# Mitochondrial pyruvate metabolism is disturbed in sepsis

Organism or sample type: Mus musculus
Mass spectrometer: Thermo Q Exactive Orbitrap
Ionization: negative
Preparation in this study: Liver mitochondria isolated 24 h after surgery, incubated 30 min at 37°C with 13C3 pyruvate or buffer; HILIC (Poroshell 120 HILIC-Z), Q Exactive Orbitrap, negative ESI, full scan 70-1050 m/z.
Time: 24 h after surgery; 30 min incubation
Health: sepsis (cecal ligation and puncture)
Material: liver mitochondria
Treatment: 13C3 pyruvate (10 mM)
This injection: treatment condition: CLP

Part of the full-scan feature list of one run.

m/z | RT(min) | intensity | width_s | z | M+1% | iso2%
395.363 | 32.82 | 5.9e6 | 16 | 1 | 26 | -
335.269 | 32.82 | 1.1e6 | 25 | 1 | 23 | -
819.593 | 32.82 | 1.1e6 | 183 | 1 | 33 | -
457.364 | 32.82 | 6.6e5 | 33 | - | - | -
379.339 | 32.82 | 3.8e5 | 14 | - | - | -
393.292 | 32.83 | 6.2e5 | 13 | - | - | -
378.336 | 32.85 | 1.3e6 | 18 | - | - | -
212.070 | 32.85 | 6.4e5 | 29 | - | - | -
438.358 | 32.86 | 3.6e6 | 18 | 1 | 31 | -
705.552 | 32.86 | 8.1e5 | 123 | - | - | -
469.364 | 32.86 | 8.0e5 | 20 | - | - | -
406.307 | 32.90 | 3.5e6 | 261 | - | - | -
507.372 | 32.90 | 9.1e5 | 134 | - | - | -
568.506 | 32.90 | 7.0e5 | 14 | 1 | 39 | -
706.555 | 32.90 | 4.0e5 | 117 | - | - | -
147.030 | 32.90 | 3.3e5 | 6 | - | - | -
161.045 | 32.92 | 7.1e6 | 3 | - | - | -
465.406 | 32.93 | 4.7e5 | 17 | - | - | -
279.243 | 32.93 | 1.3e6 | 31 | 1 | 20 | -
446.357 | 32.93 | 8.8e5 | 122 | - | - | -
212.080 | 32.93 | 5.2e5 | 16 | - | - | -
332.269 | 32.94 | 1.5e6 | 211 | - | - | -
147.030 | 32.94 | 4.0e5 | 6 | - | - | -
669.626 | 32.96 | 4.5e5 | 81 | - | - | -
347.278 | 32.96 | 3.4e5 | 145 | - | - | -
345.281 | 32.97 | 8.8e6 | 173 | - | - | -
527.407 | 32.98 | 3.6e5 | 21 | - | - | -
407.309 | 32.98 | 3.6e5 | 18 | - | - | -
484.411 | 32.98 | 3.2e5 | 25 | - | - | -
818.589 | 33.01 | 2.3e6 | 185 | - | - | -
424.389 | 33.01 | 9.1e5 | 21 | 1 | 31 | -
845.608 | 33.01 | 3.6e5 | 155 | 1 | 73 | -
331.266 | 33.02 | 8.6e6 | 212 | - | - | -
445.353 | 33.02 | 3.7e6 | 127 | - | - | -
346.285 | 33.02 | 1.7e6 | 16 | 1 | 8 | -
469.437 | 33.02 | 1.7e6 | 16 | 1 | 32 | -
393.293 | 33.02 | 5.8e5 | 12 | - | - | -
655.392 | 33.02 | 5.6e5 | 154 | 1 | 50 | -
364.263 | 33.05 | 5.2e5 | 121 | - | - | -
147.030 | 33.05 | 4.0e5 | 5 | - | - | -
407.309 | 33.06 | 3.4e5 | 12 | - | - | -
697.438 | 33.08 | 1.3e6 | 150 | - | - | -
411.358 | 33.09 | 4.2e5 | 18 | - | - | -
346.285 | 33.10 | 1.7e6 | 7 | - | - | -
212.080 | 33.10 | 5.0e5 | 6 | - | - | -
161.046 | 33.13 | 7.8e6 | 6 | - | - | -
85.030 | 33.13 | 8.4e5 | 16 | - | - | -
393.292 | 33.13 | 5.3e5 | 24 | - | - | -
407.310 | 33.13 | 3.8e5 | 8 | - | - | -
471.380 | 33.14 | 4.6e5 | 18 | - | - | -
492.405 | 33.15 | 8.4e5 | 16 | 1 | 37 | -
507.380 | 33.15 | 6.7e5 | 234 | - | - | -
212.070 | 33.15 | 6.7e5 | 17 | - | - | -
161.045 | 33.16 | 7.7e6 | 8 | - | - | -
481.330 | 33.16 | 1.9e6 | 136 | - | - | -
502.414 | 33.17 | 3.4e5 | 18 | - | - | -
483.327 | 33.17 | 7.2e5 | 131 | - | - | -
212.080 | 33.17 | 5.3e5 | 18 | - | - | -
674.396 | 33.17 | 3.2e5 | 130 | - | - | -
615.539 | 33.19 | 2.5e6 | 17 | - | - | -
629.554 | 33.19 | 7.9e5 | 17 | 1 | 44 | -
365.266 | 33.20 | 8.6e5 | 20 | 1 | 23 | -
567.536 | 33.20 | 6.6e5 | 13 | - | - | -
730.627 | 33.20 | 5.4e5 | 16 | - | - | -
212.070 | 33.21 | 1.2e6 | 14 | - | - | -
466.437 | 33.21 | 3.6e5 | 16 | - | - | -
393.266 | 33.21 | 3.6e5 | 17 | - | - | -
616.542 | 33.22 | 1.0e6 | 17 | - | - | -
463.389 | 33.24 | 3.9e5 | 46 | - | - | -
346.284 | 33.25 | 1.5e6 | 7 | - | - | -
508.349 | 33.26 | 5.7e5 | 66 | - | - | -
141.001 | 33.26 | 3.2e5 | 268 | - | - | -
214.081 | 33.28 | 4.5e5 | 269 | - | - | -
309.290 | 33.28 | 4.4e5 | 31 | - | - | -
486.391 | 33.28 | 3.9e5 | 22 | - | - | -
147.030 | 33.29 | 4.4e5 | 8 | - | - | -
698.440 | 33.30 | 6.2e5 | 129 | - | - | -
407.309 | 33.30 | 3.3e5 | 16 | - | - | -
526.459 | 33.31 | 1.1e6 | 39 | 1 | 31 | -
329.268 | 33.31 | 3.3e5 | 17 | - | - | -
429.369 | 33.32 | 1.7e6 | 29 | 1 | 28 | -
729.624 | 33.32 | 1.1e6 | 17 | - | - | -
482.334 | 33.32 | 5.3e5 | 73 | - | - | -
346.284 | 33.34 | 1.4e6 | 7 | - | - | -
212.070 | 33.36 | 6.9e5 | 5 | - | - | -
105.019 | 33.38 | 3.7e5 | 4 | - | - | -
75.009 | 33.40 | 1.8e6 | 38 | - | - | -
161.046 | 33.40 | 7.7e6 | 12 | - | - | -
369.347 | 33.41 | 5.1e5 | 27 | - | - | -
346.284 | 33.42 | 1.5e6 | 3 | - | - | -
819.636 | 33.42 | 5.7e5 | 122 | - | - | -
393.293 | 33.43 | 5.4e5 | 30 | - | - | -
346.284 | 33.46 | 1.6e6 | 4 | - | - | -
568.506 | 33.47 | 7.0e5 | 18 | 1 | 38 | -
215.074 | 33.49 | 4.5e5 | 276 | - | - | -
161.045 | 33.51 | 7.2e6 | 3 | - | - | -
239.059 | 33.52 | 4.0e5 | 27 | - | - | -
407.309 | 33.52 | 3.1e5 | 6 | - | - | -
408.395 | 33.54 | 4.2e5 | 21 | - | - | -
161.045 | 33.55 | 7.5e6 | 8 | - | - | -
346.284 | 33.55 | 1.5e6 | 5 | 1 | 10 | -
509.432 | 33.55 | 6.0e5 | 26 | - | - | -
147.030 | 33.55 | 4.2e5 | 6 | - | - | -
165.041 | 33.55 | 3.8e5 | 22 | - | - | -
533.370 | 33.55 | 3.6e5 | 131 | - | - | -
529.478 | 33.56 | 8.1e5 | 49 | 1 | 20 | -
519.390 | 33.56 | 3.2e5 | 120 | - | - | -
367.356 | 33.59 | 5.0e5 | 44 | - | - | -
407.309 | 33.59 | 3.7e5 | 4 | - | - | -
346.284 | 33.60 | 1.3e6 | 2 | - | - | -
844.605 | 33.60 | 6.9e5 | 139 | - | - | -
491.359 | 33.60 | 5.9e5 | 161 | - | - | -
672.506 | 33.60 | 5.6e5 | 166 | - | - | -
393.293 | 33.60 | 5.2e5 | 11 | - | - | -
820.639 | 33.60 | 3.6e5 | 116 | - | - | -
564.475 | 33.61 | 6.5e5 | 42 | - | - | -
147.030 | 33.61 | 4.3e5 | 3 | - | - | -
468.453 | 33.62 | 7.0e5 | 49 | - | - | -
570.522 | 33.64 | 5.2e5 | 85 | 1 | 39 | -
504.430 | 33.67 | 5.3e5 | 56 | - | - | -
147.030 | 33.68 | 3.9e5 | 7 | - | - | -
452.385 | 33.69 | 6.9e5 | 20 | 1 | 32 | -
393.293 | 33.69 | 3.7e5 | 8 | - | - | -
528.474 | 33.70 | 2.4e6 | 51 | - | - | -
492.405 | 33.70 | 7.2e5 | 20 | - | - | -
392.363 | 33.70 | 4.8e5 | 35 | 1 | 23 | -
161.046 | 33.71 | 7.8e6 | 8 | - | - | -
123.012 | 33.71 | 2.1e6 | 207 | - | - | -
346.285 | 33.71 | 1.5e6 | 14 | - | - | -
407.309 | 33.71 | 3.9e5 | 14 | - | - | -
471.380 | 33.72 | 3.3e5 | 25 | - | - | -
212.080 | 33.73 | 5.4e5 | 12 | - | - | -
210.059 | 33.79 | 4.4e5 | 226 | - | - | -
161.046 | 33.86 | 8.7e6 | 5 | - | - | -
75.009 | 33.86 | 1.8e6 | 20 | - | - | -
129.019 | 33.86 | 6.2e5 | 5 | - | - | -
183.033 | 33.87 | 3.8e5 | 316 | - | - | -
408.347 | 33.89 | 5.8e5 | 17 | - | - | -
212.080 | 33.89 | 5.4e5 | 13 | - | - | -
453.369 | 33.90 | 4.7e5 | 25 | - | - | -
161.046 | 33.92 | 7.2e6 | 3 | - | - | -
212.080 | 33.94 | 5.0e5 | 11 | - | - | -
147.030 | 33.95 | 4.8e5 | 14 | - | - | -
542.454 | 33.96 | 5.4e5 | 25 | - | - | -
556.470 | 34.00 | 4.4e5 | 22 | - | - | -
212.070 | 34.04 | 5.5e5 | 3 | - | - | -
578.491 | 34.08 | 2.3e6 | 31 | - | - | -
594.485 | 34.08 | 7.2e5 | 27 | - | - | -
212.080 | 34.17 | 4.6e5 | 11 | - | - | -
579.494 | 34.21 | 9.1e5 | 30 | - | - | -
96.960 | 34.24 | 1.2e6 | 34 | - | - | -
554.446 | 34.26 | 5.6e5 | 29 | - | - | -
145.014 | 34.26 | 3.9e5 | 43 | - | - | -
174.113 | 34.32 | 5.0e5 | 37 | - | - | -
124.007 | 34.33 | 3.4e5 | 31 | - | - | -
94.981 | 34.34 | 7.2e5 | 34 | - | - | -
147.030 | 34.34 | 5.5e5 | 22 | - | - | -
236.971 | 34.36 | 9.5e5 | 50 | - | - | -
152.035 | 34.37 | 4.1e5 | 458 | - | - | -
130.087 | 34.37 | 3.3e5 | 37 | - | - | -
318.227 | 34.40 | 5.6e5 | 60 | - | - | -
147.030 | 34.40 | 4.6e5 | 39 | - | - | -
186.973 | 34.42 | 5.3e5 | 23 | - | - | -
308.146 | 34.42 | 5.1e5 | 35 | - | - | -
113.022 | 34.43 | 3.9e6 | 36 | - | - | -
116.928 | 34.46 | 4.6e6 | 2 | - | - | -
99.006 | 34.46 | 1.3e6 | 29 | - | - | -
169.012 | 34.46 | 7.7e5 | 24 | - | - | -
240.121 | 34.46 | 4.0e5 | 20 | - | - | -
302.232 | 34.47 | 5.5e5 | 45 | 1 | 17 | -
172.958 | 34.47 | 5.4e5 | 19 | - | - | -
176.984 | 34.47 | 3.6e5 | 20 | - | - | -
183.027 | 34.48 | 5.4e5 | 26 | - | - | -
218.986 | 34.49 | 3.4e5 | 12 | - | - | -
204.970 | 34.52 | 4.5e5 | 12 | - | - | -
116.929 | 34.53 | 4.5e6 | 29 | - | - | -
210.999 | 34.53 | 1.2e6 | 51 | - | - | -
166.994 | 34.53 | 5.6e5 | 14 | - | - | -
212.080 | 34.53 | 3.7e5 | 13 | - | - | -
171.027 | 34.55 | 4.9e5 | 21 | - | - | -
181.009 | 34.57 | 2.5e6 | 18 | - | - | -
235.017 | 34.57 | 7.7e5 | 10 | - | - | -
157.012 | 34.57 | 6.5e5 | 29 | - | - | -
155.033 | 34.57 | 4.9e5 | 27 | - | - | -
221.001 | 34.57 | 4.4e5 | 10 | - | - | -
275.009 | 34.57 | 3.9e5 | 9 | - | - | -
169.048 | 34.58 | 3.8e6 | 29 | 1 | 7 | -
277.027 | 34.58 | 1.6e6 | 11 | - | - | -
303.004 | 34.58 | 1.4e6 | 7 | - | - | -
248.996 | 34.58 | 1.1e6 | 10 | - | - | -
185.043 | 34.58 | 1.1e6 | 25 | - | - | -
317.019 | 34.58 | 8.3e5 | 7 | - | - | -
246.980 | 34.58 | 8.2e5 | 12 | - | - | -
288.988 | 34.58 | 5.2e5 | 7 | - | - | -
291.043 | 34.58 | 3.6e5 | 9 | - | - | -
267.045 | 34.58 | 3.3e5 | 16 | - | - | -
209.004 | 34.59 | 2.8e6 | 23 | - | - | -
251.050 | 34.59 | 1.2e6 | 20 | - | - | -
141.014 | 34.60 | 8.1e5 | 4 | - | - | -
345.013 | 34.62 | 6.2e6 | 10 | 1 | 8 | 2
263.011 | 34.62 | 6.0e6 | 12 | 1 | 6 | -
291.006 | 34.62 | 4.9e6 | 18 | 1 | 8 | -
427.018 | 34.62 | 2.6e6 | 9 | - | - | -
330.998 | 34.62 | 1.8e6 | 9 | 1 | 6 | -
485.024 | 34.62 | 1.1e6 | 11 | 1 | 15 | -
116.972 | 34.62 | 8.6e5 | 25 | - | - | -
413.002 | 34.62 | 8.5e5 | 9 | - | - | -
385.006 | 34.62 | 7.4e5 | 7 | - | - | -
415.056 | 34.62 | 7.3e5 | 12 | - | - | -
359.029 | 34.62 | 6.0e5 | 9 | - | - | -
276.991 | 34.62 | 5.4e5 | 16 | - | - | -
143.991 | 34.62 | 4.9e5 | 25 | - | - | -
358.993 | 34.62 | 4.3e5 | 16 | - | - | -
583.022 | 34.62 | 3.8e5 | 8 | - | - | -
443.013 | 34.62 | 3.5e5 | 9 | - | - | -
373.045 | 34.62 | 3.5e5 | 8 | - | - | -
374.012 | 34.62 | 3.2e5 | 16 | - | - | -
328.983 | 34.62 | 3.2e5 | 10 | - | - | -
567.027 | 34.63 | 8.5e5 | 10 | 1 | 21 | -
553.011 | 34.63 | 3.2e5 | 9 | - | - | -
497.060 | 34.64 | 3.8e5 | 11 | - | - | -
403.020 | 34.64 | 3.8e5 | 12 | - | - | -
127.997 | 34.65 | 5.6e5 | 25 | - | - | -
731.032 | 34.65 | 3.5e5 | 9 | - | - | -
509.022 | 34.66 | 7.5e5 | 10 | - | - | -
225.024 | 34.66 | 3.6e5 | 18 | - | - | -
552.035 | 34.66 | 3.5e5 | 16 | - | - | -
455.013 | 34.67 | 1.5e6 | 15 | - | - | -
333.053 | 34.67 | 1.1e6 | 13 | 1 | 11 | -
537.016 | 34.67 | 7.0e5 | 16 | 1 | 16 | -
715.038 | 34.67 | 5.7e5 | 14 | 1 | 25 | -
649.030 | 34.68 | 4.7e5 | 10 | - | - | -
469.029 | 34.69 | 5.8e6 | 14 | 1 | 14 | 3
373.009 | 34.69 | 3.2e6 | 17 | - | - | -
633.035 | 34.69 | 9.9e5 | 13 | - | - | -
619.020 | 34.69 | 4.2e5 | 13 | - | - | -
551.032 | 34.69 | 2.3e6 | 14 | - | - | -
141.020 | 34.70 | 1.1e6 | 8 | - | - | -
224.023 | 34.73 | 1.7e6 | 21 | - | - | -
113.993 | 34.73 | 3.4e5 | 19 | - | - | -
130.944 | 34.77 | 7.7e6 | 7 | - | - | -
141.020 | 34.79 | 9.6e5 | 8 | - | - | -
212.080 | 34.80 | 3.3e5 | 3 | - | - | -
127.001 | 34.83 | 7.7e6 | 3 | - | - | -
402.999 | 34.85 | 4.0e5 | 19 | - | - | -
141.020 | 34.88 | 7.1e5 | 4 | - | - | -
235.973 | 34.91 | 3.3e6 | 8 | - | - | -
299.005 | 34.92 | 1.7e6 | 5 | - | - | -
447.034 | 34.92 | 7.2e5 | 20 | - | - | -
320.995 | 34.92 | 5.5e5 | 19 | - | - | -
462.088 | 34.93 | 1.0e6 | 17 | 1 | 23 | -
365.030 | 34.94 | 1.6e6 | 20 | - | - | -
460.073 | 34.94 | 3.5e5 | 20 | 1 | 23 | -
130.944 | 34.95 | 7.5e6 | 60 | 1 | 1 | -
87.045 | 34.96 | 1.0e7 | 7 | - | - | -
283.027 | 34.99 | 4.6e6 | 19 | 1 | 7 | 16
202.026 | 34.99 | 2.3e6 | 23 | 1 | 15 | -
156.991 | 34.99 | 1.9e6 | 43 | 1 | 5 | -
174.002 | 35.00 | 4.1e5 | 19 | - | - | -
203.023 | 35.03 | 2.5e6 | 24 | - | - | -
284.028 | 35.03 | 4.5e5 | 19 | - | - | -
187.010 | 35.04 | 1.5e6 | 23 | 1 | 12 | -
173.104 | 35.04 | 4.8e5 | 34 | - | - | -
116.928 | 35.05 | 3.5e6 | 6 | - | - | -
236.992 | 35.05 | 3.6e5 | 20 | - | - | -
463.011 | 35.05 | 3.6e5 | 19 | - | - | -
269.012 | 35.08 | 6.7e5 | 22 | - | - | -
343.035 | 35.08 | 3.4e5 | 16 | - | - | -
381.008 | 35.09 | 1.0e6 | 26 | 1 | 14 | -
300.008 | 35.10 | 3.4e5 | 32 | - | - | -
481.982 | 35.10 | 3.3e5 | 57 | - | - | -
398.981 | 35.12 | 5.1e5 | 78 | - | - | -
359.013 | 35.13 | 5.8e5 | 22 | - | - | -
116.929 | 35.17 | 3.9e6 | 12 | - | - | -
189.979 | 35.17 | 1.2e6 | 37 | - | - | -
189.008 | 35.17 | 6.1e5 | 32 | - | - | -
299.005 | 35.21 | 4.2e6 | 34 | - | - | -
220.995 | 35.21 | 7.0e5 | 33 | - | - | -
284.989 | 35.21 | 4.9e5 | 34 | - | - | -
374.990 | 35.22 | 8.3e5 | 26 | - | - | -
399.978 | 35.22 | 5.5e5 | 90 | - | - | -
303.985 | 35.23 | 3.8e5 | 28 | - | - | -
376.986 | 35.23 | 3.6e5 | 21 | - | - | -
261.997 | 35.26 | 3.3e5 | 25 | - | - | -
263.993 | 35.27 | 4.6e6 | 27 | - | - | -
235.998 | 35.27 | 1.5e6 | 25 | - | - | -
314.977 | 35.27 | 1.1e6 | 31 | - | - | -
475.965 | 35.27 | 3.3e5 | 38 | - | - | -
103.920 | 35.27 | 3.3e5 | 24 | - | - | -
221.983 | 35.28 | 3.2e6 | 26 | - | - | -
390.963 | 35.28 | 4.5e5 | 23 | - | - | -
264.996 | 35.30 | 3.3e5 | 19 | - | - | -
116.928 | 35.32 | 4.1e6 | 7 | - | - | -
249.977 | 35.32 | 3.2e6 | 28 | 1 | 7 | -
202.987 | 35.32 | 2.3e6 | 42 | 1 | 5 | -
207.967 | 35.32 | 1.8e6 | 28 | - | - | -
291.988 | 35.32 | 9.8e5 | 27 | - | - | -
231.978 | 35.32 | 9.3e5 | 33 | - | - | -
230.979 | 35.32 | 8.7e5 | 29 | - | - | -
392.963 | 35.32 | 7.6e5 | 46 | - | - | -
218.959 | 35.32 | 6.8e5 | 24 | - | - | -
201.957 | 35.32 | 5.3e5 | 31 | - | - | -
235.962 | 35.32 | 4.2e5 | 23 | - | - | -
147.030 | 35.32 | 3.3e5 | 8 | - | - | -
393.962 | 35.42 | 1.2e6 | 55 | - | - | -
268.941 | 35.42 | 4.4e5 | 33 | - | - | -
158.939 | 35.43 | 5.3e6 | 23 | - | - | -
116.929 | 35.43 | 4.2e6 | 5 | - | - | -
158.939 | 35.48 | 5.0e6 | 59 | - | - | -
113.024 | 35.60 | 1.9e6 | 4 | - | - | -
116.928 | 35.78 | 5.9e6 | 21 | - | - | -
130.944 | 35.86 | 6.4e6 | 11 | - | - | -
116.929 | 35.86 | 6.2e6 | 6 | - | - | -
116.928 | 35.98 | 6.1e6 | 6 | - | - | -
116.929 | 36.10 | 6.4e6 | 8 | - | - | -
130.944 | 36.10 | 6.3e6 | 9 | - | - | -
116.929 | 36.16 | 7.3e6 | 2 | - | - | -
130.944 | 36.17 | 6.0e6 | 3 | - | - | -
119.035 | 36.17 | 1.4e6 | 56 | - | - | -
130.944 | 36.21 | 6.4e6 | 2 | - | - | -
116.929 | 36.22 | 7.2e6 | 4 | - | - | -
116.929 | 36.27 | 7.1e6 | 6 | - | - | -
116.929 | 36.59 | 8.8e6 | 8 | - | - | -
158.939 | 36.59 | 3.6e6 | 22 | - | - | -
116.929 | 36.64 | 7.5e6 | 4 | - | - | -
116.929 | 36.87 | 8.9e6 | 5 | - | - | -
130.944 | 36.87 | 5.5e6 | 8 | - | - | -
116.929 | 36.98 | 9.2e6 | 5 | - | - | -
